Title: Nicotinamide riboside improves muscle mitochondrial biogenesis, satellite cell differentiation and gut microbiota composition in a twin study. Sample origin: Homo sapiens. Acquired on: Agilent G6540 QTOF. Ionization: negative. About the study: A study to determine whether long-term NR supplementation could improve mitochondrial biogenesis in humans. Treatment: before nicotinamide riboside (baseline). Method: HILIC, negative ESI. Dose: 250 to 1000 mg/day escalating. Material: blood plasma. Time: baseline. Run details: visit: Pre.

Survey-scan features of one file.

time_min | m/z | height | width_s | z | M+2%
0.12 | 450.998 | 1.4e3 | 6 | - | -
0.14 | 356.992 | 1.3e3 | 5 | - | -
0.16 | 402.998 | 1.2e3 | 5 | - | -
0.17 | 452.992 | 1.2e3 | 6 | - | -
0.18 | 372.996 | 1.2e3 | 9 | - | -
0.19 | 488.998 | 1.3e3 | 9 | - | -
0.24 | 344.984 | 1.4e3 | 15 | - | -
0.24 | 406.994 | 1.3e3 | 10 | - | -
0.25 | 616.999 | 1.2e3 | 10 | - | -
0.27 | 426.991 | 1.3e3 | 8 | - | -
0.32 | 332.994 | 1.3e3 | 7 | - | -
0.37 | 572.996 | 1.2e3 | 16 | - | -
0.41 | 1597.332 | 7.5e3 | 3 | 1 | -
0.42 | 957.206 | 8.3e4 | 3 | 1 | -
0.42 | 1021.218 | 6.2e4 | 2 | 1 | 6
0.42 | 1085.231 | 5.0e4 | 2 | 1 | -
0.42 | 1149.243 | 4.0e4 | 2 | 1 | 7
0.42 | 1213.255 | 3.2e4 | 2 | 1 | 10
0.42 | 1277.268 | 2.5e4 | 2 | 1 | -
0.42 | 1341.281 | 2.0e4 | 2 | 1 | 13
0.42 | 1405.294 | 1.7e4 | 2 | 1 | 13
0.42 | 1469.307 | 1.3e4 | 2 | 1 | -
0.42 | 1533.320 | 9.6e3 | 3 | 1 | 18
0.42 | 1063.229 | 5.9e3 | 2 | - | -
0.42 | 1127.243 | 5.0e3 | 2 | - | -
0.42 | 985.235 | 3.7e3 | 3 | - | -
0.42 | 1255.268 | 3.1e3 | 3 | - | -
0.42 | 1191.256 | 3.0e3 | 2 | - | -
0.42 | 1319.283 | 2.9e3 | 2 | - | -
0.42 | 650.999 | 1.3e3 | 23 | - | -
0.43 | 701.156 | 1.5e5 | 2 | 1 | -
0.43 | 765.168 | 1.4e5 | 2 | 1 | 3
0.43 | 637.143 | 1.2e5 | 2 | 1 | -
0.43 | 829.181 | 1.1e5 | 2 | 1 | 5
0.43 | 893.193 | 9.3e4 | 2 | 1 | 5
0.43 | 573.130 | 5.4e4 | 2 | 1 | -
0.43 | 679.154 | 1.3e4 | 2 | 1 | -
0.43 | 743.167 | 1.3e4 | 2 | - | -
0.43 | 807.180 | 1.1e4 | 2 | - | -
0.43 | 615.141 | 1.1e4 | 2 | - | -
0.43 | 871.192 | 9.7e3 | 2 | 1 | -
0.43 | 509.117 | 8.1e3 | 2 | - | -
0.43 | 935.206 | 7.4e3 | 2 | - | -
0.43 | 999.217 | 6.4e3 | 2 | 1 | -
0.43 | 729.185 | 6.4e3 | 2 | - | -
0.43 | 857.211 | 5.7e3 | 2 | - | -
0.43 | 793.198 | 5.4e3 | 2 | - | -
0.43 | 891.177 | 4.9e3 | 2 | - | -
0.43 | 827.164 | 4.7e3 | 2 | - | -
0.43 | 763.151 | 4.6e3 | 2 | - | -
0.43 | 699.140 | 3.7e3 | 2 | - | -
0.43 | 569.134 | 3.0e3 | 2 | - | -
0.44 | 551.128 | 6.4e3 | 2 | - | -
0.44 | 418.994 | 1.9e3 | 26 | - | -
0.44 | 423.003 | 1.8e3 | 6 | - | -
0.44 | 523.001 | 1.7e3 | 10 | - | -
0.44 | 584.999 | 1.6e3 | 17 | - | -
0.44 | 633.000 | 1.6e3 | 27 | - | -
0.44 | 354.992 | 1.6e3 | 9 | - | -
0.44 | 494.998 | 1.5e3 | 27 | - | -
0.44 | 438.995 | 1.5e3 | 13 | - | -
0.44 | 398.997 | 1.5e3 | 23 | - | -
0.44 | 470.996 | 1.4e3 | 23 | - | -
0.44 | 453.001 | 1.4e3 | 6 | - | -
0.44 | 332.998 | 1.3e3 | 26 | - | -
0.44 | 405.001 | 1.3e3 | 26 | - | -
0.44 | 611.002 | 1.3e3 | 20 | - | -
0.44 | 635.004 | 1.3e3 | 15 | - | -
0.44 | 519.002 | 1.2e3 | 7 | - | -
0.44 | 410.999 | 1.2e3 | 4 | - | -
0.44 | 833.009 | 1.2e3 | 19 | - | -
0.45 | 583.257 | 1.1e5 | 2 | 1 | -
0.45 | 595.494 | 2.7e4 | 2 | - | -
0.45 | 593.479 | 2.2e4 | 2 | - | -
0.45 | 341.002 | 2.3e3 | 7 | - | -
0.45 | 508.999 | 2.1e3 | 6 | - | -
0.45 | 294.987 | 2.1e3 | 10 | - | -
0.45 | 394.990 | 1.8e3 | 9 | - | -
0.45 | 417.000 | 1.8e3 | 4 | - | -
0.45 | 513.000 | 1.8e3 | 9 | - | -
0.45 | 293.177 | 1.8e3 | 6 | - | -
0.45 | 563.001 | 1.8e3 | 8 | - | -
0.45 | 367.001 | 1.7e3 | 4 | - | -
0.45 | 581.003 | 1.6e3 | 9 | - | -
0.45 | 531.000 | 1.6e3 | 10 | - | -
0.45 | 480.998 | 1.6e3 | 11 | - | -
0.45 | 402.997 | 1.6e3 | 24 | - | -
0.45 | 551.000 | 1.6e3 | 10 | - | -
0.45 | 544.998 | 1.6e3 | 17 | - | -
0.45 | 389.000 | 1.5e3 | 9 | - | -
0.45 | 462.996 | 1.5e3 | 9 | - | -
0.45 | 362.990 | 1.5e3 | 6 | - | -
0.45 | 549.001 | 1.5e3 | 26 | - | -
0.45 | 346.996 | 1.5e3 | 12 | - | -
0.45 | 677.006 | 1.5e3 | 7 | - | -
0.45 | 532.998 | 1.4e3 | 10 | - | -
0.45 | 338.994 | 1.4e3 | 4 | - | -
0.45 | 593.001 | 1.4e3 | 12 | - | -
0.45 | 759.004 | 1.4e3 | 18 | - | -
0.45 | 587.004 | 1.4e3 | 26 | - | -
0.45 | 330.997 | 1.3e3 | 8 | - | -
0.45 | 517.005 | 1.3e3 | 10 | - | -
0.45 | 687.003 | 1.3e3 | 31 | - | -
0.45 | 732.998 | 1.3e3 | 21 | - | -
0.45 | 721.004 | 1.3e3 | 8 | - | -
0.45 | 571.001 | 1.3e3 | 5 | - | -
0.45 | 713.007 | 1.3e3 | 24 | - | -
0.45 | 747.011 | 1.3e3 | 8 | - | -
0.45 | 681.007 | 1.3e3 | 10 | - | -
0.45 | 168.990 | 1.3e3 | 6 | - | -
0.45 | 192.991 | 1.3e3 | 6 | - | -
0.45 | 482.999 | 1.3e3 | 22 | - | -
0.45 | 538.999 | 1.3e3 | 21 | - | -
0.45 | 715.003 | 1.3e3 | 15 | - | -
0.45 | 667.004 | 1.2e3 | 15 | - | -
0.45 | 629.002 | 1.2e3 | 40 | - | -
0.45 | 631.004 | 1.2e3 | 28 | - | -
0.46 | 162.983 | 3.0e3 | 7 | - | -
0.46 | 276.993 | 3.0e3 | 7 | - | -
0.46 | 308.998 | 2.7e3 | 9 | - | -
0.46 | 358.996 | 2.5e3 | 9 | - | -
0.46 | 226.995 | 2.3e3 | 6 | - | -
0.46 | 450.996 | 2.0e3 | 11 | - | -
0.46 | 433.000 | 2.0e3 | 9 | - | -
0.46 | 374.995 | 1.8e3 | 5 | - | -
0.46 | 350.995 | 1.8e3 | 15 | - | -
0.46 | 434.998 | 1.7e3 | 13 | - | -
0.46 | 384.996 | 1.7e3 | 10 | - | -
0.46 | 406.997 | 1.7e3 | 6 | - | -
0.46 | 304.993 | 1.6e3 | 7 | - | -
0.46 | 524.996 | 1.6e3 | 24 | - | -
0.46 | 478.999 | 1.6e3 | 11 | - | -
0.46 | 352.994 | 1.6e3 | 10 | - | -
0.46 | 373.001 | 1.6e3 | 12 | - | -
0.46 | 334.995 | 1.6e3 | 6 | - | -
0.46 | 500.998 | 1.6e3 | 26 | - | -
0.46 | 444.993 | 1.6e3 | 9 | - | -
0.46 | 382.996 | 1.5e3 | 9 | - | -
0.46 | 655.003 | 1.5e3 | 12 | - | -
0.46 | 594.999 | 1.5e3 | 7 | - | -
0.46 | 436.997 | 1.5e3 | 19 | - | -
0.46 | 286.992 | 1.5e3 | 5 | - | -
0.46 | 577.000 | 1.5e3 | 10 | - | -
0.46 | 511.003 | 1.5e3 | 6 | - | -
0.46 | 623.002 | 1.5e3 | 7 | - | -
0.46 | 448.997 | 1.5e3 | 25 | - | -
0.46 | 675.006 | 1.5e3 | 29 | - | -
0.46 | 520.995 | 1.5e3 | 20 | - | -
0.46 | 284.998 | 1.4e3 | 7 | - | -
0.46 | 515.000 | 1.4e3 | 24 | - | -
0.46 | 396.998 | 1.4e3 | 12 | - | -
0.46 | 643.004 | 1.4e3 | 7 | - | -
0.46 | 695.002 | 1.4e3 | 12 | - | -
0.46 | 570.992 | 1.4e3 | 5 | - | -
0.46 | 603.000 | 1.4e3 | 24 | - | -
0.46 | 615.002 | 1.4e3 | 29 | - | -
0.46 | 527.005 | 1.4e3 | 6 | - | -
0.46 | 381.001 | 1.3e3 | 8 | - | -
0.46 | 659.003 | 1.3e3 | 14 | - | -
0.46 | 507.002 | 1.3e3 | 2 | - | -
0.46 | 749.004 | 1.3e3 | 25 | - | -
0.46 | 461.002 | 1.3e3 | 4 | - | -
0.46 | 627.004 | 1.3e3 | 23 | - | -
0.46 | 640.996 | 1.3e3 | 29 | - | -
0.46 | 639.002 | 1.2e3 | 8 | - | -
0.46 | 320.994 | 1.2e3 | 4 | - | -
0.46 | 312.993 | 1.2e3 | 15 | - | -
0.46 | 773.006 | 1.2e3 | 29 | - | -
0.46 | 644.994 | 1.2e3 | 7 | - | -
0.46 | 751.007 | 1.2e3 | 23 | - | -
0.47 | 230.988 | 2.1e3 | 7 | - | -
0.47 | 426.994 | 2.0e3 | 6 | - | -
0.47 | 336.992 | 1.9e3 | 12 | - | -
0.47 | 567.001 | 1.8e3 | 13 | - | -
0.47 | 344.989 | 1.8e3 | 6 | - | -
0.47 | 540.996 | 1.8e3 | 23 | - | -
0.47 | 291.002 | 1.6e3 | 5 | - | -
0.47 | 365.001 | 1.6e3 | 6 | - | -
0.47 | 386.994 | 1.6e3 | 10 | - | -
0.47 | 118.993 | 1.6e3 | 7 | - | -
0.47 | 529.004 | 1.5e3 | 7 | - | -
0.47 | 316.990 | 1.5e3 | 4 | - | -
0.47 | 420.995 | 1.5e3 | 9 | - | -
0.47 | 300.994 | 1.5e3 | 17 | - | -
0.47 | 502.995 | 1.5e3 | 23 | - | -
0.47 | 322.996 | 1.5e3 | 8 | - | -
0.47 | 302.990 | 1.5e3 | 10 | - | -
0.47 | 647.000 | 1.4e3 | 10 | - | -
0.47 | 558.998 | 1.4e3 | 23 | - | -
0.47 | 130.992 | 1.4e3 | 5 | - | -
0.47 | 498.999 | 1.4e3 | 18 | - | -
0.47 | 573.000 | 1.4e3 | 13 | - | -
0.47 | 447.000 | 1.4e3 | 7 | - | -
0.47 | 474.999 | 1.3e3 | 17 | - | -
0.47 | 574.999 | 1.3e3 | 13 | - | -
0.47 | 487.002 | 1.3e3 | 7 | - | -
0.47 | 779.006 | 1.3e3 | 20 | - | -
0.47 | 827.005 | 1.3e3 | 13 | - | -
0.47 | 619.003 | 1.2e3 | 31 | - | -
0.47 | 717.005 | 1.2e3 | 29 | - | -
0.47 | 428.996 | 1.2e3 | 7 | - | -
0.48 | 259.000 | 2.0e3 | 7 | - | -
0.48 | 516.998 | 1.7e3 | 24 | - | -
0.48 | 452.993 | 1.5e3 | 6 | - | -
0.48 | 674.999 | 1.5e3 | 10 | - | -
0.48 | 431.001 | 1.5e3 | 4 | - | -
0.48 | 497.003 | 1.5e3 | 7 | - | -
0.48 | 180.990 | 1.5e3 | 11 | - | -
0.48 | 555.003 | 1.5e3 | 13 | - | -
0.48 | 613.006 | 1.3e3 | 9 | - | -
0.48 | 624.999 | 1.3e3 | 21 | - | -
0.48 | 622.998 | 1.3e3 | 39 | - | -
0.48 | 661.003 | 1.3e3 | 30 | - | -
0.48 | 590.996 | 1.2e3 | 21 | - | -
0.49 | 356.997 | 2.1e3 | 20 | - | -
0.49 | 490.997 | 1.8e3 | 29 | - | -
0.49 | 489.000 | 1.7e3 | 8 | - | -
0.49 | 601.001 | 1.5e3 | 19 | - | -
0.49 | 362.997 | 1.4e3 | 5 | - | -
0.49 | 388.993 | 1.4e3 | 4 | - | -
0.49 | 699.000 | 1.2e3 | 10 | - | -
0.49 | 777.005 | 1.2e3 | 12 | - | -
0.49 | 342.990 | 1.2e3 | 13 | - | -
0.49 | 681.002 | 1.2e3 | 24 | - | -
0.51 | 566.996 | 1.4e3 | 17 | - | -
0.51 | 318.989 | 1.2e3 | 5 | - | -
0.52 | 188.987 | 6.1e3 | 2 | - | -
0.52 | 582.996 | 1.6e3 | 32 | - | -
0.53 | 187.007 | 3.5e4 | 2 | 1 | -
0.53 | 419.059 | 3.0e3 | 2 | - | -
0.55 | 172.992 | 4.7e3 | 2 | - | -
0.55 | 322.993 | 1.2e3 | 9 | - | -
0.56 | 400.994 | 1.6e3 | 23 | - | -
0.57 | 367.159 | 2.4e4 | 3 | 1 | -
0.58 | 369.172 | 5.1e3 | 3 | - | -
0.58 | 229.861 | 1.5e3 | 2 | - | -
0.58 | 342.997 | 1.3e3 | 3 | - | -
0.59 | 178.881 | 4.8e3 | 6 | - | -
0.60 | 397.205 | 7.3e3 | 2 | - | -
0.60 | 180.879 | 3.0e3 | 5 | - | -
0.62 | 296.996 | 1.3e3 | 7 | - | -
0.65 | 878.590 | 5.4e3 | 2 | - | -
0.65 | 838.594 | 2.9e3 | 2 | - | -
0.65 | 836.582 | 2.3e3 | 2 | - | -
0.65 | 438.999 | 1.5e3 | 5 | - | -
0.65 | 368.988 | 1.4e3 | 6 | - | -
0.65 | 637.001 | 1.3e3 | 28 | - | -
0.65 | 580.996 | 1.2e3 | 24 | - | -
0.65 | 488.995 | 1.2e3 | 34 | - | -
0.66 | 850.560 | 2.1e4 | 2 | 1 | -
0.66 | 854.590 | 6.0e3 | 2 | 1 | -
0.66 | 244.989 | 2.0e3 | 13 | - | -
0.66 | 341.004 | 1.9e3 | 6 | - | -
0.66 | 376.992 | 1.8e3 | 9 | - | -
0.66 | 291.002 | 1.8e3 | 4 | - | -
0.66 | 356.995 | 1.7e3 | 23 | - | -
0.66 | 426.990 | 1.6e3 | 27 | - | -
0.66 | 318.986 | 1.5e3 | 7 | - | -
0.66 | 388.995 | 1.5e3 | 6 | - | -
0.66 | 432.995 | 1.5e3 | 17 | - | -
0.66 | 617.001 | 1.5e3 | 20 | - | -
0.66 | 522.999 | 1.4e3 | 39 | - | -
0.66 | 420.997 | 1.3e3 | 21 | - | -
0.66 | 406.995 | 1.3e3 | 20 | - | -
0.66 | 428.998 | 1.3e3 | 14 | - | -
0.66 | 499.000 | 1.3e3 | 17 | - | -
0.66 | 452.997 | 1.2e3 | 19 | - | -
0.67 | 826.560 | 1.8e4 | 2 | 1 | -
0.67 | 828.573 | 1.1e4 | 3 | 1 | -
0.67 | 830.588 | 1.1e4 | 2 | 1 | 18
0.67 | 824.544 | 5.8e3 | 2 | 1 | -
0.67 | 230.989 | 1.7e3 | 5 | - | -
0.67 | 465.002 | 1.6e3 | 7 | - | -
0.67 | 338.996 | 1.5e3 | 15 | - | -
0.67 | 314.991 | 1.5e3 | 31 | - | -
0.67 | 537.002 | 1.5e3 | 23 | - | -
0.67 | 434.998 | 1.4e3 | 9 | - | -
0.67 | 415.002 | 1.3e3 | 20 | - | -
0.67 | 416.999 | 1.3e3 | 10 | - | -
0.67 | 322.996 | 1.2e3 | 20 | - | -
0.67 | 444.989 | 1.2e3 | 12 | - | -
0.68 | 294.986 | 2.3e3 | 7 | - | -
0.68 | 344.988 | 1.6e3 | 20 | - | -
0.68 | 400.993 | 1.4e3 | 7 | - | -
0.68 | 354.994 | 1.4e3 | 14 | - | -
0.68 | 320.996 | 1.3e3 | 10 | - | -
0.68 | 274.995 | 1.3e3 | 9 | - | -
0.68 | 334.993 | 1.3e3 | 7 | - | -
0.68 | 526.998 | 1.2e3 | 8 | - | -
0.68 | 454.999 | 1.2e3 | 23 | - | -
0.68 | 519.001 | 1.2e3 | 9 | - | -
0.69 | 802.559 | 4.7e4 | 2 | 1 | -
0.69 | 800.546 | 2.6e3 | 2 | - | -
0.69 | 776.544 | 2.4e3 | 3 | - | -
0.69 | 324.993 | 1.6e3 | 9 | - | -
0.69 | 306.997 | 1.5e3 | 15 | - | -
0.69 | 436.994 | 1.3e3 | 9 | - | -
0.69 | 572.998 | 1.3e3 | 10 | - | -
0.69 | 412.998 | 1.3e3 | 17 | - | -
0.69 | 569.002 | 1.2e3 | 20 | - | -
0.70 | 262.994 | 1.7e3 | 12 | - | -
0.70 | 458.992 | 1.6e3 | 13 | - | -
0.70 | 456.995 | 1.4e3 | 40 | - | -
0.70 | 368.993 | 1.4e3 | 28 | - | -
0.70 | 396.996 | 1.2e3 | 18 | - | -
0.71 | 748.525 | 2.7e3 | 4 | - | -
0.71 | 722.508 | 1.6e3 | 2 | - | -
0.72 | 376.987 | 1.6e3 | 9 | - | -
0.73 | 762.507 | 1.5e3 | 2 | - | -
0.73 | 570.999 | 1.2e3 | 12 | - | -
0.74 | 516.995 | 1.2e3 | 18 | - | -
0.78 | 103.040 | 3.1e3 | 3 | - | -
0.79 | 117.056 | 3.0e3 | 3 | - | -
0.80 | 450.998 | 1.2e3 | 4 | - | -
0.90 | 294.984 | 1.5e3 | 6 | - | -
0.90 | 385.170 | 1.3e3 | 4 | - | -
0.92 | 129.056 | 2.4e4 | 4 | 1 | -
0.93 | 400.994 | 1.2e3 | 15 | - | -
0.95 | 831.622 | 1.6e3 | 2 | - | -
0.96 | 748.568 | 1.6e3 | 7 | - | -
0.97 | 764.555 | 5.7e3 | 4 | 1 | -
0.97 | 762.539 | 3.9e3 | 3 | 1 | -
0.98 | 61.988 | 1.4e3 | 4 | - | -
0.99 | 747.565 | 3.3e3 | 7 | - | -
0.99 | 736.524 | 1.5e3 | 2 | - | -
1.01 | 517.001 | 1.3e3 | 16 | - | -
1.02 | 244.988 | 2.8e3 | 4 | - | -
1.02 | 373.003 | 1.4e3 | 5 | - | -
1.02 | 544.998 | 1.2e3 | 21 | - | -
1.03 | 112.986 | 5.0e4 | 5 | 1 | -
1.03 | 103.040 | 1.4e4 | 3 | - | -
1.03 | 68.996 | 1.1e4 | 4 | - | -
1.03 | 178.051 | 9.9e3 | 2 | - | -
1.03 | 238.078 | 6.2e3 | 2 | - | -
1.03 | 719.533 | 3.2e3 | 3 | 1 | -
1.03 | 129.056 | 3.0e3 | 3 | - | -
1.03 | 144.992 | 2.9e3 | 5 | - | -
1.03 | 162.983 | 2.9e3 | 5 | - | -
1.03 | 226.993 | 2.6e3 | 5 | - | -
1.03 | 745.549 | 2.3e3 | 7 | 1 | -
1.03 | 259.001 | 2.1e3 | 4 | - | -
1.03 | 458.994 | 1.7e3 | 4 | - | -
1.03 | 510.998 | 1.6e3 | 7 | - | -
1.03 | 302.993 | 1.6e3 | 4 | - | -
1.03 | 350.992 | 1.6e3 | 25 | - | -
1.03 | 230.988 | 1.5e3 | 4 | - | -
1.03 | 637.008 | 1.5e3 | 4 | 1 | -
1.03 | 388.997 | 1.5e3 | 17 | - | -
1.03 | 424.991 | 1.4e3 | 9 | - | -
1.03 | 470.993 | 1.3e3 | 16 | - | -
1.03 | 430.997 | 1.3e3 | 5 | - | -
1.03 | 564.999 | 1.3e3 | 61 | - | -
1.03 | 632.997 | 1.3e3 | 13 | - | -
1.03 | 284.997 | 1.3e3 | 4 | - | -
1.03 | 444.990 | 1.3e3 | 7 | - | -
1.03 | 593.003 | 1.3e3 | 12 | - | -
1.03 | 570.997 | 1.3e3 | 12 | - | -
1.03 | 480.999 | 1.3e3 | 26 | - | -
1.03 | 535.000 | 1.3e3 | 4 | - | -
1.03 | 515.000 | 1.3e3 | 5 | - | -
1.03 | 501.001 | 1.3e3 | 3 | - | -
1.03 | 118.993 | 1.2e3 | 4 | - | -
1.03 | 630.998 | 1.2e3 | 45 | - | -
1.03 | 486.997 | 1.2e3 | 20 | - | -
1.03 | 605.001 | 1.2e3 | 40 | - | -
1.03 | 537.003 | 1.2e3 | 9 | - | -
1.03 | 550.997 | 1.2e3 | 51 | - | -
1.03 | 378.998 | 1.2e3 | 22 | - | -
1.04 | 294.986 | 2.2e3 | 5 | - | -
1.04 | 376.991 | 2.0e3 | 10 | - | -
1.04 | 336.993 | 2.0e3 | 6 | - | -
1.04 | 472.999 | 1.8e3 | 8 | - | -
1.04 | 566.999 | 1.7e3 | 8 | - | -
1.04 | 384.998 | 1.7e3 | 6 | - | -
1.04 | 406.995 | 1.5e3 | 23 | - | -
1.04 | 423.001 | 1.5e3 | 9 | - | -
1.04 | 583.000 | 1.4e3 | 6 | - | -
1.04 | 434.995 | 1.4e3 | 13 | - | -
1.04 | 458.990 | 1.4e3 | 6 | - | -
1.04 | 400.998 | 1.4e3 | 6 | - | -
1.04 | 595.003 | 1.4e3 | 7 | - | -
1.04 | 352.993 | 1.3e3 | 4 | - | -
1.04 | 452.997 | 1.3e3 | 39 | - | -
1.04 | 581.000 | 1.3e3 | 4 | - | -
1.04 | 318.992 | 1.3e3 | 10 | - | -
1.04 | 420.992 | 1.3e3 | 7 | - | -
1.04 | 450.993 | 1.3e3 | 29 | - | -
1.04 | 482.997 | 1.3e3 | 37 | - | -
1.04 | 635.000 | 1.2e3 | 31 | - | -
1.04 | 557.001 | 1.2e3 | 11 | - | -
1.04 | 538.997 | 1.2e3 | 46 | - | -
1.04 | 462.998 | 1.2e3 | 12 | - | -
1.04 | 402.999 | 1.2e3 | 6 | - | -
1.04 | 506.994 | 1.2e3 | 29 | - | -
1.05 | 338.993 | 1.3e3 | 9 | - | -
1.05 | 382.995 | 1.3e3 | 14 | - | -
1.05 | 258.998 | 1.3e3 | 5 | - | -
1.05 | 531.002 | 1.3e3 | 8 | - | -
1.05 | 519.000 | 1.3e3 | 49 | - | -
1.05 | 386.991 | 1.2e3 | 25 | - | -
